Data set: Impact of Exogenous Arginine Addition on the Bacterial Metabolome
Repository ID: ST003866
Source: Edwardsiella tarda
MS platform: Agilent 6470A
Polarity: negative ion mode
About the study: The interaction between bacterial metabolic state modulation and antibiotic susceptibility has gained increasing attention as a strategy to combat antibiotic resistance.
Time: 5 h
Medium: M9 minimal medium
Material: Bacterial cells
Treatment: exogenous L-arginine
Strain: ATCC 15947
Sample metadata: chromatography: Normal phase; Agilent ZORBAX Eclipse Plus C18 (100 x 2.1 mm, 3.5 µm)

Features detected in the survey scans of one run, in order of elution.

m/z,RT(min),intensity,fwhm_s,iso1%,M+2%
146.024,0.07,4.8e5,6,-,-
399.099,0.08,9.8e5,16,-,-
133.013,0.15,3.5e5,13,-,-
104.919,0.18,4.4e5,12,-,-
337.889,0.18,3.8e5,13,-,-
279.861,0.19,2.3e6,8,-,-
335.887,0.19,1.8e6,12,-,-
176.857,0.19,1.4e6,8,-,-
237.941,0.19,1.3e6,10,-,-
294.885,0.19,7.5e5,8,-,-
249.941,0.19,6.0e5,8,-,-
277.882,0.19,5.8e5,7,-,-
556.736,0.19,5.6e5,5,-,-
335.874,0.19,5.4e5,5,-,-
454.830,0.19,5.3e5,6,-,-
222.863,0.19,5.1e5,11,-,-
304.856,0.19,4.8e5,12,-,-
483.833,0.19,4.6e5,6,-,-
321.907,0.19,4.1e5,5,-,-
423.811,0.19,4.0e5,7,-,-
481.817,0.19,4.0e5,5,-,-
217.860,0.19,3.7e5,3,-,-
484.713,0.19,3.4e5,5,-,-
366.905,0.20,1.4e6,8,-,-
306.884,0.20,1.1e6,8,-,-
367.785,0.20,9.8e5,7,-,-
380.884,0.20,9.0e5,10,-,-
308.899,0.20,8.8e5,8,-,-
513.807,0.20,7.7e5,7,-,-
337.903,0.20,7.5e5,8,-,-
452.815,0.20,5.4e5,7,-,-
381.801,0.20,5.3e5,7,-,-
512.836,0.20,5.3e5,5,-,-
452.836,0.20,5.2e5,7,-,-
321.859,0.20,5.0e5,10,-,-
265.882,0.20,4.8e5,8,-,-
175.849,0.20,4.8e5,11,-,-
336.895,0.20,4.5e5,8,-,-
262.973,0.20,3.8e5,13,-,-
440.812,0.20,3.8e5,5,-,-
219.014,0.21,4.2e5,16,-,-
322.864,0.21,3.9e5,13,-,-
171.933,0.21,3.4e5,14,-,-
365.861,0.22,1.2e6,11,-,-
337.077,0.22,3.6e5,20,-,-
310.879,0.23,1.1e6,8,-,-
252.080,0.23,3.9e5,16,-,-
143.938,0.23,3.6e5,13,-,-
381.103,0.23,3.5e5,9,-,-
267.072,0.24,1.3e6,19,-,-
132.958,0.24,8.6e5,10,-,-
309.082,0.24,7.1e5,20,-,-
323.098,0.24,7.0e5,21,-,-
221.030,0.24,5.5e5,18,-,-
194.868,0.24,4.7e5,10,-,-
279.035,0.24,4.2e5,16,-,-
304.914,0.24,3.9e5,2,-,-
379.124,0.24,3.6e5,9,-,-
100.925,0.24,3.5e5,2,-,-
235.045,0.25,1.2e6,20,-,-
126.030,0.25,9.7e5,16,-,-
251.040,0.25,6.4e5,16,-,-
421.134,0.25,4.2e5,7,-,-
265.056,0.26,3.0e6,19,10,-
123.945,0.26,2.8e6,8,-,-
295.067,0.26,1.1e6,19,-,-
106.942,0.26,9.1e5,8,-,-
349.887,0.26,8.5e5,8,-,-
392.846,0.26,7.1e5,6,-,-
293.051,0.26,7.0e5,19,-,-
390.866,0.26,7.0e5,7,-,-
191.019,0.26,6.7e5,22,-,-
380.815,0.26,6.1e5,7,-,-
276.857,0.26,5.3e5,8,-,-
257.913,0.26,5.0e5,8,-,-
278.863,0.26,4.5e5,9,-,-
162.877,0.26,4.5e5,7,-,-
209.934,0.26,4.4e5,5,-,-
323.061,0.26,4.0e5,18,-,-
223.045,0.26,3.6e5,18,-,-
102.931,0.26,3.3e5,7,-,-
128.958,0.29,3.7e5,6,-,-
469.191,0.31,3.8e5,4,-,-
377.144,0.31,3.4e5,10,-,-
365.108,0.31,3.3e5,5,-,-
173.081,0.32,3.5e5,16,-,-
235.081,0.32,3.3e5,15,-,-
442.168,0.33,4.0e5,12,-,-
363.129,0.33,3.3e5,6,-,-
155.070,0.34,4.8e5,16,-,-
189.076,0.34,3.7e5,16,-,-
146.024,0.35,6.3e5,25,-,-
140.006,0.35,4.4e5,16,-,-
153.054,0.35,4.3e5,16,-,-
138.031,0.35,4.1e5,16,-,-
135.044,0.35,4.0e5,17,-,-
185.081,0.35,3.9e5,16,-,-
143.029,0.35,3.8e5,16,-,-
179.034,0.35,3.7e5,16,-,-
202.071,0.35,3.7e5,16,-,-
100.987,0.36,6.7e5,16,-,-
213.076,0.36,3.9e5,16,-,-
186.052,0.37,1.1e6,16,-,-
188.032,0.38,7.3e5,16,-,-
174.052,0.38,6.3e5,16,-,-
113.059,0.38,5.8e5,16,-,-
130.013,0.38,3.5e5,16,-,-
158.053,0.38,3.3e5,16,-,-
124.015,0.39,1.8e6,16,-,-
112.011,0.39,6.6e5,16,-,-
220.146,0.39,1.9e6,17,-,-
203.019,0.39,6.8e5,32,-,-
169.086,0.39,4.4e5,18,-,-
160.032,0.39,4.0e5,16,-,-
166.050,0.39,3.4e5,16,-,-
125.995,0.41,2.8e6,9,-,-
156.042,0.41,1.9e6,16,-,-
170.021,0.41,1.1e6,16,-,-
149.044,0.41,5.4e5,16,-,-
140.982,0.41,4.5e5,16,-,-
172.037,0.41,1.5e6,16,6,-
190.047,0.41,3.8e5,16,-,-
202.047,0.41,3.6e5,16,-,-
186.048,0.41,3.4e5,16,-,-
145.013,0.42,2.3e6,16,-,-
185.008,0.42,1.2e6,15,-,-
215.019,0.42,6.0e5,15,-,-
133.013,0.42,3.7e5,16,-,-
101.059,0.42,3.5e5,16,-,-
154.026,0.42,1.3e6,16,-,-
158.021,0.42,1.1e6,16,-,-
113.994,0.42,1.0e6,16,-,-
174.016,0.42,5.4e5,16,-,-
141.091,0.42,5.0e5,16,-,-
220.058,0.42,4.0e5,14,-,-
117.054,0.42,3.6e5,16,-,-
145.049,0.43,2.8e6,17,-,-
108.020,0.43,1.7e6,17,-,-
154.997,0.43,1.5e6,16,-,-
175.024,0.43,1.4e6,17,-,-
130.026,0.43,1.3e6,15,-,-
144.005,0.43,1.2e6,15,-,-
238.069,0.43,1.0e6,15,-,-
173.008,0.43,1.0e6,16,-,-
160.036,0.43,6.5e5,16,-,-
227.201,0.43,6.3e5,16,-,-
252.048,0.43,3.7e5,14,-,-
183.065,0.43,3.6e5,16,-,-
141.066,0.43,3.5e5,15,-,-
111.946,0.43,3.5e5,16,-,-
125.995,0.44,2.8e6,6,-,-
115.075,0.44,7.5e5,15,-,-
129.091,0.44,7.3e5,15,-,-
252.085,0.44,5.6e5,14,-,-
112.050,0.44,4.4e5,16,-,-
158.016,0.44,5.6e5,16,-,-
143.106,0.45,4.4e5,15,-,-
142.997,0.46,1.2e6,15,-,-
128.010,0.46,1.0e6,16,-,-
158.057,0.46,4.3e5,15,-,-
198.040,0.46,3.8e5,16,-,-
130.997,0.47,7.0e5,15,-,-
126.055,0.47,6.4e5,16,-,-
127.075,0.47,5.3e5,16,-,-
103.002,0.48,5.0e5,15,-,-
125.010,0.49,3.4e5,16,-,-
255.232,0.50,8.5e5,15,-,-
114.055,0.50,6.1e5,15,-,-
171.138,0.50,3.7e5,15,-,-
146.011,0.50,3.6e5,16,-,-
145.962,0.51,8.5e5,11,-,-
126.963,0.51,7.5e5,12,-,-
103.039,0.52,1.1e6,15,-,-
125.059,0.52,4.2e5,16,-,-
139.026,0.52,3.4e5,16,-,-
112.039,0.52,1.4e6,16,-,-
146.021,0.52,5.3e5,15,-,-
125.995,0.53,2.8e6,2,-,-
157.122,0.53,4.8e5,15,-,-
142.013,0.53,4.6e5,29,-,-
236.141,0.53,3.9e5,15,-,-
223.028,0.53,3.5e5,12,-,-
141.042,0.53,3.5e5,16,-,-
112.003,0.54,7.1e5,31,-,-
212.074,0.54,4.8e5,15,-,-
133.916,0.54,3.4e5,8,-,-
686.670,0.56,3.3e6,1,-,-
846.581,0.56,2.9e6,1,-,-
479.710,0.56,2.7e6,2,-,-
394.793,0.56,2.5e6,1,33,-
364.798,0.56,2.4e6,1,-,-
292.868,0.56,2.3e6,2,-,-
1064.442,0.56,2.3e6,1,-,-
412.783,0.56,2.3e6,2,-,-
479.796,0.56,2.2e6,1,-,-
684.676,0.56,2.2e6,1,-,-
179.935,0.56,2.1e6,55,-,-
191.923,0.56,2.1e6,2,-,-
264.873,0.56,1.7e6,1,-,-
311.861,0.56,1.7e6,2,-,-
